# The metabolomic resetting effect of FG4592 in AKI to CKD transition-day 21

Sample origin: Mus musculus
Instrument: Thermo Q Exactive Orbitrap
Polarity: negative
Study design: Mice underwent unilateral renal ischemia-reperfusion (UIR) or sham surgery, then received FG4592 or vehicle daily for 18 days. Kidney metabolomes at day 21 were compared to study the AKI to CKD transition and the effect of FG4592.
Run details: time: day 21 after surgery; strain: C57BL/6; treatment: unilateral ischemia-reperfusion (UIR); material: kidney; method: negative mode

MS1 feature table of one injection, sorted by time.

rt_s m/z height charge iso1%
407 223.108 5.6e4 - -
407 262.039 5.0e4 - -
407 124.006 4.2e4 - -
409 87.007 6.7e5 1 4
409 349.964 6.3e5 - -
409 347.964 3.7e5 - -
409 124.955 3.6e5 - -
409 350.966 2.8e5 - -
409 348.965 2.2e5 - -
409 640.116 1.0e5 - -
409 638.119 8.4e4 - -
409 116.905 5.2e4 - -
409 440.170 4.9e4 - -
409 128.949 4.7e4 - -
409 633.204 3.5e4 - -
409 116.070 5.8e5 - -
409 160.964 4.6e5 1 7
409 116.973 3.3e5 1 7
409 126.952 2.3e5 - -
409 198.938 1.8e5 - -
409 234.903 4.4e4 - -
409 118.902 3.9e4 - -
409 155.070 3.7e4 - -
410 196.941 2.4e5 - -
410 156.102 6.6e4 - -
410 470.838 4.9e4 - -
411 116.927 3.5e5 - -
411 140.985 9.3e4 - -
411 115.002 8.3e4 - -
411 245.093 4.7e4 - -
411 112.984 5.2e5 - -
411 171.946 3.3e5 - -
412 145.049 1.8e5 - -
412 147.029 1.5e5 - -
412 415.162 6.5e4 - -
412 157.930 3.8e4 - -
412 274.167 6.6e4 - -
412 218.996 5.3e4 - -
413 161.071 4.5e4 - -
413 202.017 2.5e5 1 7
413 203.001 8.8e4 - -
413 271.156 3.7e4 - -
414 260.024 4.4e4 - -
415 230.997 9.0e4 - -
415 214.108 5.6e4 - -
415 216.124 3.4e4 - -
415 268.029 2.5e5 1 13
416 116.927 5.0e5 - -
417 158.977 4.7e5 - -
417 197.030 7.1e4 - -
417 134.046 4.5e5 - -
417 363.167 5.1e4 - -
417 375.120 4.9e4 - -
417 123.027 4.5e4 - -
417 514.301 3.3e4 - -
418 116.927 5.3e5 - -
418 112.984 5.1e5 - -
419 313.087 4.8e4 - -
419 261.135 4.1e4 - -
419 116.070 5.9e5 - -
419 243.044 5.4e5 1 10
419 134.046 4.7e5 - -
419 109.003 3.1e5 - -
420 164.071 5.9e5 - -
420 333.029 1.6e5 1 13
420 239.997 6.7e4 - -
420 367.939 4.0e4 - -
421 418.209 1.0e5 - -
421 228.024 4.2e4 - -
421 116.070 5.7e5 - -
421 226.027 1.2e5 - -
422 117.018 2.4e5 - -
422 242.140 2.7e5 1 14
422 215.128 6.3e4 - -
422 210.994 4.8e4 - -
422 109.003 3.2e5 - -
422 267.045 3.8e4 - -
422 243.036 3.3e4 - -
423 137.023 2.9e5 - -
423 416.193 1.7e5 1 26
423 119.034 1.6e5 - -
423 365.859 3.6e4 - -
423 284.952 3.5e4 - -
423 134.894 6.4e5 - -
423 274.924 4.0e5 - -
423 484.890 3.3e5 1 31
423 272.927 3.1e5 - -
423 228.124 2.1e5 1 12
423 276.920 2.1e5 - -
423 482.893 2.0e5 - -
423 275.104 1.6e5 1 17
423 483.894 1.2e5 - -
423 488.883 1.1e5 - -
423 236.949 9.9e4 - -
423 238.946 9.3e4 - -
423 455.070 8.8e4 - -
423 301.942 8.6e4 - -
423 299.945 8.2e4 - -
423 321.869 6.7e4 - -
423 319.872 6.1e4 - -
423 481.896 4.7e4 - -
423 340.923 4.4e4 - -
423 296.980 4.4e4 - -
423 278.917 4.4e4 - -
423 243.171 4.2e4 - -
423 420.898 3.9e4 - -
423 282.955 3.9e4 - -
423 363.862 3.7e4 - -
424 418.901 4.4e4 - -
424 294.110 3.6e4 - -
424 342.920 3.5e4 - -
424 317.115 3.4e4 - -
426 313.100 3.1e5 1 13
426 340.119 2.5e5 1 13
426 277.123 1.7e5 1 22
426 261.125 4.7e4 - -
426 303.139 6.7e4 - -
426 361.085 3.6e4 - -
426 293.078 7.3e5 1 16
426 266.115 4.0e4 - -
427 273.891 8.0e4 - -
427 215.001 3.0e5 1 8
428 134.894 7.0e5 - -
428 109.003 3.4e5 - -
428 305.147 3.5e4 - -
429 116.927 5.9e5 - -
429 117.018 2.6e5 1 6
429 219.123 1.8e5 1 11
429 399.105 4.2e4 - -
429 372.086 3.5e4 - -
430 158.977 4.6e5 - -
430 326.089 1.2e5 1 18
430 189.112 6.6e4 - -
430 215.082 6.8e4 - -
430 116.070 5.8e5 - -
430 537.305 3.4e4 - -
431 181.991 4.5e4 - -
432 134.893 7.7e5 - -
432 332.162 4.1e5 1 18
432 365.942 4.8e4 - -
432 367.939 3.9e4 - -
432 366.976 3.5e4 - -
432 227.082 1.0e5 - -
432 430.209 8.7e4 1 22
432 146.965 4.7e4 - -
432 218.068 3.3e4 - -
433 112.984 5.6e5 - -
433 116.070 5.3e5 - -
433 137.023 2.8e5 - -
433 280.123 1.1e5 1 19
433 156.029 5.1e4 - -
433 206.082 7.3e5 1 11
433 435.142 3.4e4 - -
434 184.097 1.5e5 - -
434 242.140 9.4e4 - -
434 235.953 5.6e4 - -
434 339.969 3.6e4 - -
435 255.881 3.8e4 - -
435 116.070 5.7e5 - -
435 134.060 1.6e5 - -
435 259.098 6.0e4 - -
435 222.080 5.2e4 - -
436 987.158 3.6e4 - -
436 190.050 3.3e4 - -
436 245.012 6.9e4 - -
436 268.886 3.8e4 - -
437 400.192 4.7e4 - -
437 270.883 3.5e4 - -
438 263.068 9.8e4 - -
438 293.078 3.9e5 1 15
439 347.135 3.7e4 - -
439 237.124 3.3e4 - -
439 153.018 4.0e5 1 7
439 190.928 4.1e4 - -
439 171.055 3.9e4 - -
439 137.023 2.9e5 - -
439 415.198 3.8e4 - -
440 116.927 6.5e5 - -
440 273.128 2.1e5 1 13
440 146.081 3.8e4 - -
440 183.092 3.6e4 - -
441 227.082 1.0e5 - -
441 391.125 8.9e4 - -
441 232.119 7.5e4 - -
441 381.096 5.5e4 - -
441 210.077 4.9e4 - -
441 408.115 3.7e4 - -
441 109.003 3.7e5 - -
441 344.162 3.5e4 - -
442 359.079 3.5e5 1 12
442 296.083 3.2e5 1 12
442 178.050 2.7e5 - -
442 379.005 1.3e5 - -
442 422.995 8.6e4 - -
442 601.159 8.2e4 - -
442 416.193 5.7e4 - -
442 396.008 5.6e4 - -
443 134.060 1.5e5 - -
443 261.044 1.4e5 - -
444 280.975 4.4e4 - -
444 263.023 3.8e4 - -
444 163.050 3.3e4 - -
444 291.182 4.3e4 - -
444 244.997 4.2e4 - -
444 173.045 4.0e4 - -
445 186.113 1.7e5 1 10
445 151.025 2.7e5 - -
446 243.077 2.2e5 1 15
446 213.963 4.8e4 - -
446 395.125 5.2e4 - -
446 164.071 6.1e5 - -
446 202.054 7.0e4 - -
446 368.106 3.9e4 - -
446 266.140 3.7e4 - -
448 199.996 8.2e5 2 15
448 116.070 5.8e5 - -
448 246.902 5.1e5 - -
448 254.934 3.9e5 - -
448 95.000 1.6e5 - -
448 273.922 4.4e4 - -
448 84.950 3.8e4 - -
448 155.865 3.6e4 - -
449 112.984 6.0e5 - -
449 410.009 5.5e5 1 17
449 158.977 5.0e5 - -
449 87.007 4.9e5 - -
449 271.925 3.8e5 - -
449 414.003 1.5e5 - -
449 387.203 1.4e5 - -
449 272.055 8.5e4 - -
449 82.953 7.9e4 - -
449 290.893 7.5e4 - -
449 446.083 7.1e4 2 57
449 218.049 6.2e4 - -
449 153.867 5.5e4 - -
449 288.896 5.2e4 - -
449 320.925 4.9e4 - -
449 236.060 3.9e4 - -
449 256.065 3.8e4 - -
449 225.080 3.7e4 - -
449 247.155 3.7e4 - -
449 215.876 3.3e4 - -
450 160.076 4.8e5 1 11
450 303.992 1.6e5 1 18
450 234.077 1.3e5 - -
450 245.950 7.5e4 - -
450 190.087 6.3e4 - -
450 240.043 4.6e4 - -
450 263.068 3.8e4 - -
451 259.029 4.1e4 - -
451 117.018 2.9e5 - -
451 245.093 1.9e5 1 17
451 456.284 1.1e5 1 26
451 247.947 6.2e4 - -
451 240.124 5.7e4 - -
451 172.946 4.6e4 - -
451 236.931 4.0e4 - -
451 185.962 1.1e5 - -
451 142.068 4.7e4 - -
451 272.908 4.0e4 - -
452 149.993 4.8e5 - -
452 330.204 4.0e4 - -
453 356.099 3.6e4 - -
453 493.068 5.4e4 - -
453 170.832 5.0e4 - -
454 375.132 5.3e5 1 18
454 438.127 5.2e5 1 19
454 255.089 5.1e5 1 15
454 459.093 5.4e4 - -
454 168.835 4.0e4 - -
454 109.003 4.4e5 - -
454 197.048 1.0e5 - -
454 213.113 4.7e4 - -
455 137.023 2.8e5 - -
457 149.993 5.4e5 - -
457 137.023 3.2e5 - -
457 213.879 6.2e4 - -
457 159.102 9.7e4 - -
458 172.039 2.7e5 - -
458 216.124 2.4e5 1 11
459 203.001 1.6e5 1 10
459 293.017 9.0e4 - -
459 288.182 4.3e4 - -
460 149.993 5.3e5 - -
460 151.025 2.8e5 - -
460 245.139 6.5e4 - -
460 256.156 4.5e4 - -
461 431.193 5.5e4 - -
461 448.184 6.2e4 - -
461 242.140 5.1e4 - -
462 149.993 5.0e5 - -
463 401.241 1.5e5 1 22
463 374.222 1.3e5 1 19
463 328.083 3.3e4 - -
463 109.003 4.3e5 - -
463 183.004 6.2e4 - -
463 897.355 4.0e4 - -
463 378.160 3.6e4 - -
464 134.046 5.3e5 - -
464 143.914 3.2e5 - -
464 247.832 7.1e4 - -
464 200.886 6.3e4 - -
464 337.123 5.1e4 - -
464 198.889 3.9e4 - -
464 164.071 6.4e5 - -
464 254.140 3.6e5 1 14
464 186.113 3.5e5 1 12
464 210.915 3.0e5 - -
464 151.025 2.9e5 - -
464 208.918 2.8e5 - -
464 171.102 9.8e4 - -
464 212.912 9.3e4 - -
464 245.835 8.3e4 - -
464 148.039 5.1e4 - -
464 144.915 4.6e4 - -
464 289.826 3.5e4 - -
465 214.144 5.0e4 - -
465 137.023 2.9e5 - -
465 288.931 5.1e4 - -
466 284.938 1.0e5 - -
466 311.957 9.2e4 - -
466 313.954 8.2e4 - -
466 286.935 1.2e5 - -
466 198.113 5.3e4 - -
466 385.188 4.4e4 - -
467 424.156 3.9e4 - -
469 109.003 4.1e5 - -
469 279.081 3.6e4 - -
469 417.120 2.1e5 1 27
469 196.061 6.4e4 - -
469 177.902 5.2e4 - -
469 243.124 3.7e4 - -
469 122.023 5.1e5 - -
469 87.007 4.4e5 - -
469 131.034 2.8e5 - -
469 116.034 2.4e5 - -
469 104.042 1.4e5 - -
469 208.934 1.2e5 - -
470 308.126 7.1e4 - -
470 390.160 5.9e4 - -
470 341.125 4.5e4 - -
471 358.971 7.3e5 1 10
471 350.939 2.9e5 - -
471 375.961 2.3e5 - -
471 308.971 9.2e4 - -
471 310.968 8.3e4 - -
471 394.929 6.0e4 - -
471 408.897 5.2e4 - -
471 393.890 4.8e4 - -
471 391.894 4.6e4 - -
471 410.894 4.2e4 - -
472 187.051 3.7e4 - -
472 392.933 4.4e4 - -
472 393.133 4.1e4 - -
473 268.156 6.8e5 1 15
473 87.007 4.1e5 - -
473 355.111 3.0e5 1 14
473 382.130 2.6e5 1 13
473 409.093 9.0e4 1 22
473 319.134 8.2e4 - -
473 331.151 4.5e4 - -
473 304.133 4.4e4 - -
473 420.152 4.2e4 - -
473 172.006 4.1e4 - -
474 109.003 4.4e5 - -
474 136.890 3.5e5 - -
474 131.034 2.8e5 - -
474 187.006 2.1e5 1 11
474 129.018 2.0e5 - -
474 436.112 6.2e4 - -
474 373.116 5.5e4 - -
474 168.988 5.3e4 - -
474 277.123 4.6e4 - -
474 241.073 4.2e4 - -
474 137.023 2.8e5 - -
474 254.049 3.3e4 - -
475 190.897 7.5e4 - -
475 192.894 4.9e4 - -
475 213.025 1.1e5 - -
476 313.120 1.3e5 1 22
476 309.102 8.3e4 - -
476 275.924 4.8e4 - -
476 291.938 1.3e5 - -
476 293.935 1.2e5 - -
476 295.932 4.3e4 - -
476 273.927 3.4e4 - -
476 293.017 3.4e4 - -
477 109.003 4.2e5 - -
477 174.022 5.6e4 - -
478 182.009 5.4e4 - -
478 137.023 2.7e5 - -
478 118.050 2.4e5 - -
478 253.018 9.2e4 - -
478 488.161 5.1e4 - -
478 252.010 4.4e4 - -
480 364.141 2.2e5 1 20
480 232.865 3.6e4 - -
481 230.868 3.2e5 - -
481 264.074 3.6e4 - -
481 254.140 5.7e4 - -
